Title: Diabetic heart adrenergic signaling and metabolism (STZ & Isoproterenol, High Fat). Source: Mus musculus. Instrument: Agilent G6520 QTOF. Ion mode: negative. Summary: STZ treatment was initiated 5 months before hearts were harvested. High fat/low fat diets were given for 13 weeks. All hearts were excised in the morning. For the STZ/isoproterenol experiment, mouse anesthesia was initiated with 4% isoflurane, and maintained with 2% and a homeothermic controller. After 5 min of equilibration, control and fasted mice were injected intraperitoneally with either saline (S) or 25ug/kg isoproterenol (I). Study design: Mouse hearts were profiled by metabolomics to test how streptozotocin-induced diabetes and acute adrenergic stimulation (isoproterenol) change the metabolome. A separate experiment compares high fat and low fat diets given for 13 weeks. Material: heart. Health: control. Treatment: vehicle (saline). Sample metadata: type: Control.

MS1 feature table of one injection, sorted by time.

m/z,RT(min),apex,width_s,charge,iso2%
308.083,12.83,2.3e3,9,-,-
114.918,12.83,1.8e3,96,-,-
172.990,12.83,1.6e3,17,-,-
860.452,12.83,8.6e2,73,-,-
864.537,12.85,9.0e2,6,-,-
138.932,12.87,4.3e3,128,-,-
368.739,12.87,1.7e3,46,-,-
191.055,12.87,9.7e2,31,-,-
354.764,12.88,8.5e2,7,-,-
114.972,12.92,1.4e3,97,-,-
132.930,12.93,2.7e3,114,-,-
230.832,12.93,1.5e3,88,-,-
863.434,12.93,1.0e3,61,-,-
489.255,12.93,8.1e2,13,-,-
290.073,12.95,1.6e3,12,-,-
225.085,12.95,1.5e3,7,-,-
270.833,12.95,1.0e3,24,-,-
230.897,12.95,9.2e2,15,-,-
337.061,12.97,3.1e3,9,1,-
278.833,12.97,2.3e3,118,-,-
841.929,12.97,1.1e3,9,-,-
503.253,12.97,1.0e3,59,-,-
374.758,13.00,1.8e3,43,-,-
370.735,13.02,1.3e3,20,-,-
302.766,13.02,8.6e2,30,-,-
360.779,13.02,7.9e2,22,-,-
819.562,13.03,1.1e3,11,-,-
241.082,13.03,8.5e2,8,-,-
368.737,13.05,1.6e3,18,-,-
228.835,13.07,1.6e3,86,-,-
176.034,13.07,1.1e3,45,-,-
195.039,13.08,2.8e3,16,-,-
487.259,13.08,1.4e3,96,-,-
792.536,13.08,9.4e2,7,-,-
864.518,13.08,9.2e2,12,-,-
489.255,13.10,1.2e3,4,-,-
230.900,13.10,8.9e2,10,-,-
134.922,13.10,8.9e2,11,-,-
280.831,13.10,8.7e2,13,-,-
60.988,13.12,1.9e3,76,-,-
188.893,13.12,1.7e3,48,-,-
241.079,13.13,9.3e2,19,-,-
292.812,13.15,2.5e3,83,-,-
358.782,13.15,2.2e3,83,-,-
174.047,13.15,8.0e2,48,-,-
72.964,13.20,1.4e3,60,-,-
260.103,13.20,1.2e3,13,-,-
145.049,13.22,1.2e3,48,-,-
959.932,13.22,9.2e2,9,-,-
117.011,13.23,1.4e3,11,-,-
366.742,13.23,1.2e3,56,-,-
398.006,13.25,8.4e2,9,-,-
116.027,13.27,9.4e2,14,-,-
196.912,13.28,1.1e3,19,-,-
747.486,13.28,9.4e2,10,-,-
362.032,13.28,9.4e2,10,-,-
489.253,13.30,9.1e2,38,-,-
442.114,13.31,1.3e3,90,-,-
188.896,13.33,1.3e3,8,-,-
864.537,13.35,9.1e2,53,-,-
991.917,13.36,7.9e2,46,-,-
192.945,13.38,9.1e2,42,-,-
288.787,13.40,8.9e2,19,-,-
368.738,13.41,1.4e3,36,-,-
214.858,13.41,9.8e2,28,-,-
352.766,13.45,1.3e3,32,-,-
374.758,13.45,1.2e3,29,-,-
747.478,13.45,1.1e3,10,-,-
366.742,13.46,9.0e2,30,-,-
503.250,13.46,7.9e2,31,-,-
156.903,13.50,1.5e3,92,-,-
248.961,13.53,1.3e3,96,-,-
470.235,13.56,9.3e2,31,-,-
286.797,13.56,9.0e2,14,-,-
230.832,13.60,1.3e3,20,-,-
120.030,13.60,8.6e2,22,-,-
432.715,13.60,8.0e2,13,-,-
442.117,13.61,1.1e3,11,-,-
909.515,13.61,1.0e3,63,-,-
270.834,13.61,9.2e2,35,-,-
260.868,13.61,9.2e2,16,-,-
193.025,13.61,8.7e2,8,-,-
515.260,13.61,8.3e2,39,-,-
1159.952,13.61,8.0e2,101,-,-
204.960,13.71,9.5e2,7,-,-
747.478,13.71,8.9e2,42,-,-
333.042,13.73,2.7e3,10,-,-
145.045,13.75,8.4e2,11,-,-
154.906,13.78,4.3e3,19,-,-
196.911,13.78,1.1e3,15,-,-
442.113,13.78,9.0e2,16,-,-
154.931,13.80,2.7e3,11,-,-
433.274,13.81,1.1e3,14,-,-
407.260,13.83,8.2e2,61,-,-
291.909,13.86,2.4e3,9,-,-
267.947,13.86,2.2e3,9,-,-
365.842,13.86,8.9e2,7,-,-
285.891,13.86,8.5e2,6,-,-
243.905,13.88,4.5e3,8,-,-
227.933,13.88,3.5e3,10,-,-
